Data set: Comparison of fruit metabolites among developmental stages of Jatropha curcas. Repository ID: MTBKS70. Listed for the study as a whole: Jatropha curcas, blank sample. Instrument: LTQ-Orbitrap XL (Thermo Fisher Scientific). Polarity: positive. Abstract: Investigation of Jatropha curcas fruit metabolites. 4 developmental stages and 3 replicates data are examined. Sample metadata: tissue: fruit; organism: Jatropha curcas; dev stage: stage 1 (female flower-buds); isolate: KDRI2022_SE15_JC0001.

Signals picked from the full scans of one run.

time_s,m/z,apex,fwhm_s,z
629,408.113,7.1e4,15,-
629,272.222,6.8e4,116,-
631,328.321,1.5e5,111,-
631,244.191,8.5e4,349,-
631,391.087,6.2e4,19,1
633,171.102,9.8e4,515,-
635,130.050,5.6e5,11,-
635,134.987,1.9e5,120,-
635,219.134,8.8e4,13,-
635,120.024,6.5e4,98,-
637,551.853,7.4e4,86,-
639,300.289,1.6e5,150,-
639,1147.757,6.8e4,102,-
645,269.161,1.2e5,15,-
646,308.081,5.4e5,15,2
646,319.062,2.5e5,15,2
646,310.666,1.5e5,19,-
648,234.061,2.3e5,27,-
652,176.092,5.8e4,23,-
654,174.076,1.5e5,31,-
656,145.068,1.7e5,672,-
660,391.284,2.3e5,789,-
660,205.118,1.6e5,13,-
660,269.081,1.3e5,101,-
660,314.269,6.6e4,123,1
662,177.034,4.2e5,59,-
662,125.986,8.7e4,105,-
664,811.919,2.9e5,188,-
666,119.107,9.2e4,272,-
666,182.985,8.4e4,170,-
666,436.342,8.2e4,111,-
668,141.959,1.2e5,141,-
668,179.013,7.3e4,107,-
668,834.407,6.5e4,50,-
669,1146.754,1.0e5,44,-
669,195.063,9.3e4,96,-
673,255.232,4.3e5,564,-
673,279.159,1.2e5,446,-
673,219.134,1.1e5,15,-
673,272.258,1.0e5,151,-
